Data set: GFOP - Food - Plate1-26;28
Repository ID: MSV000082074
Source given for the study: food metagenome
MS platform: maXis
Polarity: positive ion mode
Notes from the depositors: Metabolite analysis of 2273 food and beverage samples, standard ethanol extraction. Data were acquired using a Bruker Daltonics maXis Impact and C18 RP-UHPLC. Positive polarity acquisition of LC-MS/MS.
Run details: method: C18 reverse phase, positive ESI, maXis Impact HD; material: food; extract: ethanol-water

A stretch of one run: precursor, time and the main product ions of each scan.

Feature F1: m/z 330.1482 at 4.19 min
| m/z | rel. int. |
|---|---|
| 145.0252 | 8 |
| 149.0609 | 16 |
| 177.0574 | 10 |
| 212.1075 | 9 |
| 236.1055 | 5 |
| 328.1898 | 26 |
| 330.1479 | 100 |

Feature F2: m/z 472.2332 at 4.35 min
| m/z | rel. int. |
|---|---|
| 131.0486 | 16 |
| 163.0752 | 4 |
| 167.0702 | 3 |
| 219.0660 | 4 |
| 251.0922 | 4 |
| 259.0971 | 7 |
| 413.1597 | 100 |
| 414.1640 | 29 |
| 415.1676 | 4 |
| 472.2343 | 4 |

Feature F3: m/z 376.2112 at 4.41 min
| m/z | rel. int. |
|---|---|
| 163.0395 | 3 |
| 214.1600 | 37 |
| 215.1579 | 4 |
| 228.1709 | 3 |
| 278.1150 | 4 |
| 286.1803 | 24 |
| 287.1858 | 7 |
| 316.1915 | 4 |
| 374.1873 | 4 |
| 376.2127 | 100 |

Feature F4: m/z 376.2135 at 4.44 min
| m/z | rel. int. |
|---|---|
| 177.0551 | 6 |
| 214.1588 | 46 |
| 215.1632 | 7 |
| 284.1638 | 6 |
| 286.1768 | 21 |
| 312.1616 | 6 |
| 316.1875 | 5 |
| 374.1727 | 6 |
| 376.2115 | 100 |

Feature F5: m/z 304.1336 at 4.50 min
| m/z | rel. int. |
|---|---|
| 112.0757 | 4 |
| 137.0588 | 39 |
| 259.1367 | 8 |
| 260.1357 | 6 |
| 288.0990 | 15 |
| 289.1096 | 12 |
| 290.1147 | 5 |
| 304.1328 | 100 |

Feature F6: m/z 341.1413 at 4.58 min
| m/z | rel. int. |
|---|---|
| 129.0667 | 15 |
| 137.0596 | 11 |
| 157.0655 | 24 |
| 163.0761 | 19 |
| 175.0739 | 15 |
| 177.0554 | 13 |
| 189.0902 | 100 |
| 190.0929 | 11 |
| 259.1699 | 76 |
| 260.1725 | 9 |

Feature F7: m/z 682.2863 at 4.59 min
| m/z | rel. int. |
|---|---|
| 147.0430 | 8 |
| 179.0704 | 14 |
| 207.0644 | 26 |
| 208.0684 | 5 |
| 221.0810 | 100 |
| 222.0836 | 12 |
| 403.1375 | 4 |
| 623.2097 | 16 |
| 624.2128 | 7 |
| 682.2864 | 18 |

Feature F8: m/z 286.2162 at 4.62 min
| m/z | rel. int. |
|---|---|
| 70.0668 | 45 |
| 119.0841 | 16 |
| 135.0434 | 77 |
| 137.0597 | 11 |
| 153.0183 | 100 |
| 171.0420 | 17 |
| 201.0548 | 68 |
| 230.1172 | 12 |
| 241.0524 | 13 |
| 286.2183 | 97 |

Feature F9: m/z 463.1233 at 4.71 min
| m/z | rel. int. |
|---|---|
| 147.0468 | 4 |
| 301.0699 | 100 |
| 302.0739 | 24 |
| 303.0612 | 4 |

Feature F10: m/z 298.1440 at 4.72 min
| m/z | rel. int. |
|---|---|
| 121.1008 | 4 |
| 135.0793 | 4 |
| 150.0563 | 9 |
| 178.0483 | 10 |
| 184.0746 | 5 |
| 228.1354 | 9 |
| 282.1122 | 10 |
| 296.1705 | 3 |
| 298.1427 | 100 |

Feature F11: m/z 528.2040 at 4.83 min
| m/z | rel. int. |
|---|---|
| 137.0574 | 12 |
| 217.1225 | 10 |
| 225.0908 | 9 |
| 273.1456 | 65 |
| 274.1444 | 18 |
| 275.1608 | 90 |
| 276.1656 | 22 |
| 525.2069 | 11 |
| 526.2207 | 29 |
| 528.2005 | 100 |

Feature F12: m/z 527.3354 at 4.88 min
| m/z | rel. int. |
|---|---|
| 137.0608 | 4 |
| 177.0519 | 4 |
| 217.1193 | 5 |
| 273.1450 | 11 |
| 275.1602 | 100 |
| 276.1648 | 18 |
| 277.1409 | 4 |
| 524.2087 | 9 |
| 525.2217 | 5 |
| 525.3016 | 4 |

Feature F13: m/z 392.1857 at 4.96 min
| m/z | rel. int. |
|---|---|
| 255.1629 | 8 |
| 362.1298 | 8 |
| 374.2220 | 5 |
| 377.1628 | 85 |
| 378.1678 | 31 |
| 390.2211 | 5 |
| 392.1864 | 100 |

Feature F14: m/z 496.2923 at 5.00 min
| m/z | rel. int. |
|---|---|
| 136.0598 | 1 |
| 137.0596 | 3 |
| 176.0904 | 1 |
| 177.0551 | 1 |
| 220.1194 | 35 |
| 221.1218 | 4 |
| 316.2175 | 1 |
| 481.2670 | 1 |
| 496.2926 | 100 |

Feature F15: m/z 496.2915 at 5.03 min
| m/z | rel. int. |
|---|---|
| 137.0593 | 3 |
| 148.0600 | 2 |
| 177.0541 | 1 |
| 220.1193 | 39 |
| 221.1220 | 5 |
| 246.1367 | 2 |
| 316.2149 | 1 |
| 424.2363 | 1 |
| 481.2523 | 1 |
| 496.2916 | 100 |

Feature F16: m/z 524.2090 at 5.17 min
| m/z | rel. int. |
|---|---|
| 107.0494 | 9 |
| 147.0430 | 24 |
| 177.0551 | 19 |
| 225.0895 | 39 |
| 254.1172 | 34 |
| 285.1128 | 21 |
| 312.1250 | 21 |
| 402.1758 | 10 |
| 522.2751 | 9 |
| 524.2078 | 100 |

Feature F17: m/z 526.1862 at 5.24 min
| m/z | rel. int. |
|---|---|
| 137.0592 | 24 |
| 161.0593 | 10 |
| 253.0887 | 8 |
| 254.0818 | 13 |
| 259.0948 | 9 |
| 283.0960 | 16 |
| 285.1108 | 13 |
| 390.1346 | 14 |
| 402.1348 | 20 |
| 526.1868 | 100 |

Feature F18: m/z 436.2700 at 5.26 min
| m/z | rel. int. |
|---|---|
| 107.0528 | 3 |
| 137.0564 | 5 |
| 148.0619 | 34 |
| 149.0642 | 5 |
| 181.0835 | 6 |
| 220.1191 | 100 |
| 221.1238 | 14 |
| 240.1024 | 4 |
| 434.2318 | 8 |
| 436.2701 | 42 |

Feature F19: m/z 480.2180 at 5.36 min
| m/z | rel. int. |
|---|---|
| 107.0509 | 7 |
| 133.1006 | 10 |
| 137.0590 | 6 |
| 147.0430 | 27 |
| 193.0854 | 8 |
| 225.0902 | 17 |
| 268.1330 | 30 |
| 269.1381 | 6 |
| 478.2932 | 6 |
| 480.2180 | 100 |

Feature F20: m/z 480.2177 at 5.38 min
| m/z | rel. int. |
|---|---|
| 107.0496 | 10 |
| 133.0991 | 11 |
| 147.0445 | 29 |
| 225.0903 | 24 |
| 256.1325 | 8 |
| 268.1327 | 38 |
| 269.1341 | 6 |
| 374.1730 | 6 |
| 478.2411 | 7 |
| 480.2166 | 100 |

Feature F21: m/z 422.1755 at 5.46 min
| m/z | rel. int. |
|---|---|
| 107.0492 | 11 |
| 222.0908 | 7 |
| 286.1229 | 13 |
| 298.1224 | 10 |
| 302.1169 | 5 |
| 314.1179 | 16 |
| 315.1212 | 5 |
| 316.1330 | 37 |
| 317.1361 | 8 |
| 422.1752 | 100 |

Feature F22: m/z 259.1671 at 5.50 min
| m/z | rel. int. |
|---|---|
| 117.0325 | 10 |
| 131.0480 | 4 |
| 135.0392 | 4 |
| 145.0282 | 54 |
| 146.0329 | 5 |
| 147.0441 | 10 |
| 163.0392 | 25 |
| 164.0427 | 4 |
| 175.0387 | 100 |
| 176.0410 | 12 |

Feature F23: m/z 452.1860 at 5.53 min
| m/z | rel. int. |
|---|---|
| 137.0595 | 15 |
| 222.0923 | 6 |
| 286.1221 | 7 |
| 302.1162 | 5 |
| 314.1167 | 6 |
| 316.1332 | 18 |
| 317.1352 | 5 |
| 344.1272 | 5 |
| 346.1438 | 11 |
| 452.1857 | 100 |

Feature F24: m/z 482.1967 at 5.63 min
| m/z | rel. int. |
|---|---|
| 137.0595 | 40 |
| 222.0923 | 7 |
| 302.1184 | 5 |
| 316.1329 | 12 |
| 317.1374 | 5 |
| 332.1282 | 9 |
| 344.1278 | 10 |
| 346.1438 | 31 |
| 347.1476 | 8 |
| 482.1965 | 100 |

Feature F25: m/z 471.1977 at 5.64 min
| m/z | rel. int. |
|---|---|
| 119.0868 | 32 |
| 147.0468 | 19 |
| 177.0503 | 11 |
| 187.0739 | 13 |
| 216.0758 | 100 |
| 217.0809 | 18 |
| 230.1183 | 9 |
| 277.1026 | 13 |
| 468.2622 | 9 |
| 471.1986 | 97 |

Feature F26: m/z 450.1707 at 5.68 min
| m/z | rel. int. |
|---|---|
| 137.0598 | 26 |
| 215.0948 | 16 |
| 270.1166 | 9 |
| 298.1227 | 22 |
| 312.1606 | 22 |
| 314.1768 | 15 |
| 326.1174 | 60 |
| 327.1207 | 19 |
| 435.1471 | 10 |
| 450.1725 | 100 |

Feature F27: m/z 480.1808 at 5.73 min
| m/z | rel. int. |
|---|---|
| 296.1066 | 26 |
| 313.1099 | 6 |
| 324.1010 | 39 |
| 325.1072 | 12 |
| 328.1338 | 9 |
| 341.1047 | 30 |
| 342.1093 | 9 |
| 356.1277 | 53 |
| 357.1317 | 16 |
| 480.1809 | 100 |

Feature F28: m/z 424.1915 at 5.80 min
| m/z | rel. int. |
|---|---|
| 107.0495 | 26 |
| 169.0900 | 6 |
| 198.0909 | 4 |
| 210.0910 | 6 |
| 212.1052 | 3 |
| 224.1039 | 2 |
| 300.1382 | 4 |
| 318.1490 | 37 |
| 319.1514 | 11 |
| 424.1913 | 100 |

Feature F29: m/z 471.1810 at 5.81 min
| m/z | rel. int. |
|---|---|
| 107.0511 | 6 |
| 119.0500 | 11 |
| 131.0480 | 31 |
| 133.0666 | 12 |
| 137.0580 | 9 |
| 147.0438 | 100 |
| 148.0472 | 8 |
| 201.0529 | 9 |
| 388.2259 | 8 |
| 401.1302 | 10 |

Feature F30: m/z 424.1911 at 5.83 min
| m/z | rel. int. |
|---|---|
| 107.0492 | 24 |
| 169.0893 | 11 |
| 198.0901 | 6 |
| 210.0912 | 5 |
| 301.1395 | 5 |
| 316.1371 | 5 |
| 318.1493 | 44 |
| 319.1551 | 7 |
| 422.1800 | 4 |
| 424.1915 | 100 |
